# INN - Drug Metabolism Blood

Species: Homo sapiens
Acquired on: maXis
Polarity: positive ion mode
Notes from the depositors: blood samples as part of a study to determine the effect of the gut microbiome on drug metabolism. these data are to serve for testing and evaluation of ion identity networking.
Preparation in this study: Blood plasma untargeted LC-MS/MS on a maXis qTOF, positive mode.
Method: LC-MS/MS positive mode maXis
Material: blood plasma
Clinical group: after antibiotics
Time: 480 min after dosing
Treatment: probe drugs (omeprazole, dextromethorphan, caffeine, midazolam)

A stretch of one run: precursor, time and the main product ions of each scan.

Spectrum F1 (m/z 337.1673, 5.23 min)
81.069:86 142.978:84 152.984:86 155.068:108 166.026:103 170.999:246 174.990:238 178.032:84 179.036:170 189.006:146 197.011:124 199.032:192 203.024:175 205.023:86 207.069:108 211.028:122 214.029:122 217.030:97 225.039:310 227.034:124 239.056:305 240.052:132 251.065:116 281.105:84 295.100:103 335.150:373 335.213:86 337.169:999

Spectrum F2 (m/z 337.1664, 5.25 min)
157.017:53 167.035:123 170.994:91 174.988:96 179.036:38 184.984:72 185.010:158 189.003:122 190.997:66 193.031:40 199.001:42 199.027:94 201.003:62 203.019:76 211.027:53 215.039:51 223.095:43 225.043:233 227.036:72 229.035:40 239.058:108 251.066:55 253.070:59 267.084:78 333.135:43 335.149:72 335.219:64 337.167:999

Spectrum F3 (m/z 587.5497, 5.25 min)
132.102:27 139.111:16 149.132:20 173.076:22 223.090:17 255.085:18 262.259:20 269.213:19 283.258:17 299.148:21 300.124:16 301.200:22 304.255:18 307.266:21 315.322:16 371.795:18 391.165:19 419.254:38 419.821:23 421.321:22 421.790:18 437.798:25 445.334:18 463.294:19 569.430:18 584.251:29 585.404:35 587.549:999

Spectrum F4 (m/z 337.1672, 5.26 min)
112.994:43 153.018:73 165.019:86 167.037:76 172.986:67 173.023:48 185.011:77 189.005:102 197.011:48 197.044:43 198.999:53 199.026:75 209.089:76 211.029:49 213.018:53 217.034:94 219.044:41 225.040:122 226.054:50 227.034:69 237.052:50 239.057:187 243.054:62 253.074:45 265.074:48 335.145:50 335.172:56 337.169:999

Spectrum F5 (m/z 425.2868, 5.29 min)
121.100:21 143.017:24 165.125:24 171.047:31 180.914:34 184.077:72 191.063:24 198.998:24 199.938:33 217.199:39 241.977:33 252.207:29 270.231:29 305.241:34 312.756:26 346.210:23 358.769:25 368.192:32 369.158:36 380.316:32 381.325:25 383.321:36 388.345:35 403.207:33 405.345:35 411.341:47 416.292:35 425.288:999

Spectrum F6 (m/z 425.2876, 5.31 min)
83.086:73 113.058:42 184.072:78 229.017:28 241.111:24 252.882:25 257.208:25 259.242:26 277.211:34 286.811:27 294.162:43 302.785:23 323.195:25 374.796:33 385.236:35 385.338:49 386.161:40 387.326:22 405.341:26 408.373:42 408.777:27 409.382:25 414.282:34 414.842:33 417.284:85 422.662:22 423.268:28 425.288:999

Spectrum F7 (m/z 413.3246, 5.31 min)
119.078:113 123.116:94 150.060:82 156.121:73 161.072:82 164.034:88 168.971:70 187.110:58 191.001:122 243.139:85 276.957:79 285.012:125 294.205:100 322.098:70 337.201:88 349.315:79 385.142:70 392.218:113 397.346:91 413.330:999

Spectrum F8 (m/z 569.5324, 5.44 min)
97.102:29 187.010:24 253.103:31 268.832:27 282.286:37 283.281:41 309.325:33 310.313:25 311.315:32 319.256:24 327.340:38 328.346:32 337.170:30 345.155:30 355.176:24 421.792:27 422.290:37 438.297:24 526.311:36 528.297:37 529.299:82 531.433:27 552.517:50 566.169:40 566.380:38 566.582:49 567.390:43 569.533:999

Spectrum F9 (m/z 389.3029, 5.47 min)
159.041:56 162.069:76 184.072:117 187.137:61 199.001:58 208.009:50 222.008:56 251.910:115 257.185:74 303.082:56 309.316:74 315.766:76 327.149:50 371.191:37 384.306:78 387.216:65 387.282:78 387.320:52 389.301:999

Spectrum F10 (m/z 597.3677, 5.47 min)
169.030:105 223.089:220 237.143:93 238.083:117 246.889:132 249.256:129 273.212:150 299.268:105 319.212:120 325.258:99 341.306:111 343.267:117 378.311:108 383.325:93 391.195:448 392.200:268 395.194:120 396.191:93 420.292:111 435.311:105 436.283:99 493.256:129 577.545:271 578.540:196 579.553:150 595.485:105 595.549:999 597.366:304

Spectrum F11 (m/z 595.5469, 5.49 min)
109.098:20 140.066:27 181.119:18 185.123:18 233.079:29 247.242:26 263.129:20 266.230:27 295.295:27 313.286:18 325.256:26 331.304:27 336.221:23 343.218:19 373.185:21 391.195:75 392.216:24 449.317:24 465.202:19 478.330:24 535.330:25 577.541:130 578.546:75 579.534:56 592.404:18 592.478:34 593.299:19 595.549:999

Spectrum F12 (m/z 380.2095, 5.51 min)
152.048:159 153.009:138 155.016:183 170.993:169 173.024:131 174.986:128 183.031:138 184.072:131 185.010:401 189.002:207 191.006:297 199.002:339 205.009:287 212.038:138 213.017:142 214.042:176 221.021:138 223.098:173 225.099:135 242.078:190 287.115:135 332.307:142 335.152:242 339.180:854 341.176:200 355.200:135 357.195:999 358.199:280

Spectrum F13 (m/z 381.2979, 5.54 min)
112.051:32 132.165:39 143.003:41 157.029:57 184.070:66 189.004:51 193.054:38 208.139:44 227.062:47 240.158:57 255.097:50 262.186:28 264.262:45 283.116:38 339.178:37 340.178:28 364.299:29 381.296:999

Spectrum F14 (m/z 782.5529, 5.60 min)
184.073:999 185.075:43

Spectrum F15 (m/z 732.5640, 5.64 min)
172.001:41 184.074:999 185.071:49 242.845:44 268.821:43 315.199:75 345.157:43 352.676:57 361.246:47 367.328:52 379.223:46 387.354:43 392.917:55 420.302:40 435.393:49 441.121:40 525.909:46 544.802:73 556.288:44 563.437:98 631.601:54 633.426:43 672.160:47 692.243:46 700.492:47 729.485:41 729.602:84 732.561:479

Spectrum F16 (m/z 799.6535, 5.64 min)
104.109:10 147.116:11 180.871:10 184.073:999 185.072:16 186.072:16 388.473:10 471.727:15 493.284:13 493.392:11 511.444:13 599.497:11 621.480:19 623.533:11 656.292:12 687.434:11 736.546:11 745.482:14 746.466:12 781.705:13 782.295:12 795.143:11 795.639:18 796.527:14 796.627:170 797.627:50

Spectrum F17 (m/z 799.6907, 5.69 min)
98.920:12 124.999:30 142.857:13 160.979:11 184.073:999 185.078:51 186.080:11 193.117:11 195.027:13 285.814:13 313.276:11 464.865:11 510.396:11 532.680:14 576.521:12 597.202:13 613.963:14 629.309:11 728.061:11 733.361:13 745.473:15 746.474:17 777.264:11 787.473:14 795.618:21 796.520:14 796.626:124 797.623:100

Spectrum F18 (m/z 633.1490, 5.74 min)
101.070:27 133.082:29 133.863:27 168.978:32 181.056:25 224.073:36 225.046:61 281.050:35 301.065:56 331.095:38 332.110:44 343.100:45 355.071:53 356.075:26 357.068:66 371.108:24 372.100:58 373.099:75 407.172:26 431.089:105 437.298:29 518.402:29 570.321:26 629.455:32 630.135:24 630.544:44 631.255:34 633.150:999

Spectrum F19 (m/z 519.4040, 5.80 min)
83.083:54 115.955:47 137.058:54 149.060:50 165.126:55 174.093:60 211.071:47 219.181:63 233.005:83 239.162:999 240.170:107 257.170:50 277.797:52 286.956:63 303.226:175 314.257:54 321.239:77 337.002:61 343.297:49 359.297:50 391.359:112 405.221:49 447.342:50 458.315:71 504.438:50 516.363:57 517.389:118 519.403:390

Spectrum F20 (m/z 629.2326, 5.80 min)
137.008:121 170.993:95 199.996:92 223.062:158 224.967:72 235.094:115 285.009:75 299.105:92 299.144:161 312.301:100 316.252:89 327.157:86 331.102:999 332.109:307 343.101:307 344.113:184 345.937:75 372.199:69 384.322:72 392.303:86 404.787:72 582.976:92 594.408:69 612.454:69 626.307:72 626.516:115 627.563:132 629.235:307

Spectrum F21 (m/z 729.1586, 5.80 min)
184.072:999 281.140:94 337.287:68 338.417:84 340.089:68 349.245:72 407.295:75 419.245:80 419.305:75 430.202:75 492.098:112 504.335:72 527.132:80 537.124:68 558.094:70 592.130:72 602.105:70 663.106:68 664.133:70 675.130:77 685.421:101 693.134:346 707.092:87 708.133:98 712.191:77 725.559:77 725.682:75 727.460:70

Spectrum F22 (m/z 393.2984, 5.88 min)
81.070:90 98.032:48 124.999:55 137.132:55 149.020:217 150.033:59 155.057:77 167.030:122 184.072:136 218.932:76 262.252:135 263.247:55 264.276:55 299.222:50 314.239:100 331.170:44 345.276:46 385.324:53 393.298:999

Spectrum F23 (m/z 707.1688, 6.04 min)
184.070:149 185.075:26 223.066:47 224.057:24 264.849:26 324.990:26 355.066:33 355.092:24 356.071:29 357.064:45 361.023:36 371.105:25 372.100:64 373.098:99 374.099:49 431.094:57 446.117:34 447.121:119 643.252:27 651.410:32 695.146:24 703.417:29 703.482:37 703.579:47 704.256:28 704.573:33 705.428:26 707.167:999

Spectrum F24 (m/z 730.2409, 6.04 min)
146.986:54 184.073:999 191.857:42 226.043:57 355.093:54 380.738:33 400.729:38 461.087:45 479.117:35 483.413:55 529.264:33 538.765:44 541.398:46 563.443:57 565.841:51 591.441:35 591.501:36 658.055:39 663.139:33 675.299:41 685.436:75 686.441:80 699.716:35 705.983:48 727.444:36 727.490:64 727.612:46 728.515:33

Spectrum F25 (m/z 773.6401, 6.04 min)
156.851:37 184.073:999 185.076:132 191.035:26 325.801:26 340.147:26 342.774:25 379.307:26 401.207:31 418.324:23 465.225:25 478.322:36 478.756:42 479.312:28 488.139:43 534.952:34 585.544:28 597.479:35 598.481:31 606.532:28 643.516:34 680.510:25 760.651:42 769.563:41 770.558:31 770.607:95 771.511:24 773.642:110

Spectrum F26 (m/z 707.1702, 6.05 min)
140.071:21 168.060:22 168.112:21 184.072:150 186.080:20 223.063:35 266.999:21 268.006:21 285.001:26 300.062:34 355.070:73 356.070:50 360.025:21 371.102:32 372.103:29 372.796:21 373.103:56 430.083:26 431.086:76 447.135:42 663.448:24 691.246:23 703.429:28 703.595:36 704.206:22 704.584:40 705.585:37 707.167:999

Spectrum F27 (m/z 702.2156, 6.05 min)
127.143:202 184.072:472 223.069:515 225.049:257 267.000:239 281.050:423 297.104:331 298.078:239 299.062:846 315.119:208 341.032:294 355.070:950 356.067:392 359.027:484 360.019:208 371.107:913 372.098:625 373.099:386 429.094:809 430.089:392 445.124:999 446.134:454 559.428:233 559.526:215 562.549:233 563.499:245 667.188:233 699.469:208

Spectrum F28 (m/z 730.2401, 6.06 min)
118.090:65 184.072:999 228.881:79 336.931:76 340.292:72 345.766:94 348.813:65 368.968:67 371.115:101 393.800:67 401.303:81 423.195:110 434.302:85 452.359:63 495.014:52 497.368:67 514.722:67 559.517:54 596.700:63 596.750:54 600.985:63 670.509:56 682.479:67 686.431:198 686.477:58 703.871:67 709.528:63 728.504:56

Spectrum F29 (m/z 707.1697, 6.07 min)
136.958:29 184.042:32 184.074:112 282.135:28 286.064:38 299.081:30 340.300:30 341.207:50 356.079:66 357.064:37 371.097:37 430.104:30 432.093:34 441.204:29 447.137:86 461.039:27 481.293:32 499.752:28 537.178:30 559.520:28 594.847:33 637.389:33 679.804:37 680.979:27 704.490:51 704.557:55 704.788:57 707.174:999

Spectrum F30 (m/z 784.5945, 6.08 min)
184.073:999 185.077:35 186.076:12 597.490:16 598.496:13 721.482:24 722.490:12 722.543:10 780.553:95 781.556:102 781.623:14 782.570:123 784.584:80

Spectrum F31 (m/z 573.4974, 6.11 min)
111.116:83 197.018:67 200.852:50 273.304:67 312.158:83 319.217:86 321.243:86 324.948:58 342.782:122 343.878:64 381.315:72 397.160:64 449.988:83 487.417:89 509.308:72 523.633:92 548.989:70 570.433:56 570.537:75 571.314:70 571.434:64 573.490:999

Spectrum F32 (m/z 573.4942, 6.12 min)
79.053:76 115.109:84 162.045:71 170.942:69 212.057:71 224.927:74 240.997:87 242.926:99 251.198:61 264.905:79 291.152:84 300.259:61 339.165:61 389.971:74 391.280:71 391.946:66 427.286:102 437.187:82 447.353:84 469.993:84 525.192:89 526.298:79 531.211:82 551.992:61 570.241:61 570.416:107 571.484:64 573.491:999

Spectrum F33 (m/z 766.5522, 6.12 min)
86.094:36 125.000:25 164.012:34 184.073:999 185.070:54 186.085:48 190.904:29 226.951:36 345.150:32 353.077:29 386.751:25 409.761:29 410.775:43 417.358:31 466.654:34 474.871:29 483.404:26 503.325:32 528.283:46 538.740:29 601.484:29 630.616:26 663.299:26 738.117:34 762.580:48 762.614:44 763.589:56 763.647:55

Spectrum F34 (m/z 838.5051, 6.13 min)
181.080:85 184.073:999 356.078:76 400.736:90 442.077:80 560.508:83 581.368:76 607.341:88 651.530:109 652.594:260 653.599:135 701.577:135 721.470:159 768.563:80 775.521:83 776.531:80 776.581:215 777.583:78 777.620:116 779.604:78 780.544:130 781.548:204 834.588:135 834.666:241 835.665:802 836.529:90 836.676:495 838.516:102

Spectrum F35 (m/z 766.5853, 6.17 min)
124.999:30 184.072:999 185.014:30 185.079:157 186.068:31 276.803:27 283.268:38 320.858:41 322.796:26 428.308:52 455.161:26 513.399:31 551.399:27 551.436:32 579.450:29 582.783:30 602.633:51 621.591:41 622.625:29 625.493:34 627.534:55 662.560:29 709.381:27 709.533:115 762.628:30 763.531:48 763.835:31 766.580:376

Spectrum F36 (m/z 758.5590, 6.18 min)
184.073:999 185.076:60 186.076:13

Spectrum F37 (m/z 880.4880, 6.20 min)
176.136:117 184.071:201 185.079:100 217.105:78 283.018:78 283.997:215 305.913:98 305.982:737 306.988:234 340.315:98 446.413:131 464.665:89 523.380:84 574.513:84 612.475:75 622.479:78 625.594:109 637.186:75 687.607:92 711.961:128 720.462:75 737.007:78 821.625:106 825.729:95 838.681:92 876.677:114 878.410:103 880.483:999

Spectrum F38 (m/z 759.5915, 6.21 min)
184.073:999 185.076:43

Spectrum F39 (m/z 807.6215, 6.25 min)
84.072:17 125.001:19 146.978:18 184.073:999 185.074:76 198.861:14 240.958:15 355.930:12 447.023:13 526.330:25 602.520:18 621.480:23 623.499:88 624.506:14 624.579:20 626.577:19 627.522:15 628.534:14 747.494:38 748.560:40 749.513:19 750.584:19 751.525:21 751.582:16 780.575:13 804.549:54 805.543:49 807.627:118

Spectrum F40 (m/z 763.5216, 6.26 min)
101.070:82 124.998:14 184.073:999 185.076:155 186.074:16 759.575:136 760.580:207 761.582:42

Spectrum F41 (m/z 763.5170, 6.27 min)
101.068:45 184.073:999 185.076:175 186.076:32 439.204:13 759.570:130 759.632:26 760.577:220 760.649:20 761.592:61

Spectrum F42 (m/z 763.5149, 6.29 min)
86.096:18 101.070:134 184.073:999 185.076:125 186.078:21 603.532:11 663.458:19 758.564:13 759.577:161 759.649:12 760.575:220 761.573:54

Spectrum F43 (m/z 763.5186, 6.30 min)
101.068:86 102.073:17 125.000:24 184.073:999 185.077:109 186.078:42 372.743:12 759.575:186 760.428:11 760.574:154 761.587:59

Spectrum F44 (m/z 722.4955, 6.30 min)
184.075:25 190.901:17 282.799:19 327.074:14 383.418:14 439.207:37 495.263:23 496.263:14 497.275:15 510.676:15 551.324:82 552.337:33 553.323:28 559.518:14 582.678:17 607.394:75 608.383:14 609.364:38 663.458:110 664.455:96 673.645:17 685.438:999 686.378:22 686.441:373 687.442:44 703.449:29 719.572:20 720.598:54

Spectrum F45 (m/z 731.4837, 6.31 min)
126.002:88 168.109:52 184.073:291 185.074:96 299.130:78 352.224:52 369.281:62 371.159:52 404.739:56 420.825:66 422.719:74 437.191:54 563.398:107 568.474:58 576.450:56 593.586:60 612.504:70 668.577:64 685.522:54 686.304:66 686.443:535 687.378:64 687.447:999 688.452:123 688.501:76 689.438:68 712.146:66 727.453:60

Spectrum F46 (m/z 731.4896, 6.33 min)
86.100:63 148.005:105 184.071:772 198.859:68 226.949:76 278.946:73 296.157:71 308.885:84 315.133:84 337.121:76 348.989:76 353.229:84 420.832:84 539.042:92 543.319:86 560.641:78 561.020:99 566.661:76 575.441:160 607.353:65 664.470:118 681.977:99 686.260:89 686.438:999 687.368:84 687.439:761 688.438:102 729.474:94

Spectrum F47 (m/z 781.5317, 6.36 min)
124.084:33 146.981:44 164.992:10 182.045:11 184.073:999 185.076:56 186.078:12 343.777:12 387.294:12 430.088:11 441.237:12 527.287:12 575.508:34 597.485:116 598.485:34 647.821:11 721.482:114 722.478:21 723.468:14

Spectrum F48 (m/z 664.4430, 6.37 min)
107.964:55 138.134:50 147.116:52 237.178:53 243.216:90 278.281:155 279.286:60 293.021:52 295.215:77 369.345:119 383.139:196 417.267:60 428.053:57 439.206:124 460.678:60 495.266:429 496.274:214 497.278:83 502.321:57 551.330:437 552.332:72 607.392:999 608.400:245 609.393:122 646.665:86 661.443:69 661.577:64 662.474:53

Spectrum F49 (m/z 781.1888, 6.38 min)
125.001:20 146.981:48 184.072:999 185.076:31 225.038:22 300.070:19 341.024:19 355.069:50 356.068:32 357.066:43 360.036:19 361.024:32 369.350:19 371.100:62 372.098:22 373.097:31 430.088:25 441.229:20 520.143:21 575.506:57 576.508:38 597.486:137 598.491:42 599.506:37 721.477:231 722.478:43 723.483:19 781.186:335

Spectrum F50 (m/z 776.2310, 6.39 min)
146.981:684 184.075:684 223.063:222 225.053:220 266.996:293 267.998:149 281.053:366 297.083:242 298.079:211 299.062:453 355.074:622 356.066:630 359.025:352 371.103:999 372.073:146 372.103:245 429.088:448 430.090:169 445.133:208 503.103:138 504.107:177 575.498:343 576.513:172 597.480:256 721.482:543 722.481:180 773.642:371 774.531:183

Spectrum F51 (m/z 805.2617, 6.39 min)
86.093:36 146.982:103 156.997:37 168.980:39 184.073:999 185.074:52 186.080:38 203.179:37 298.859:31 372.171:34 446.736:31 478.324:36 514.200:38 578.924:35 599.498:33 601.512:39 604.001:35 615.556:41 621.490:53 623.495:89 625.532:43 747.486:87 748.498:51 802.161:54 802.629:37 802.703:68 803.684:34 805.263:46
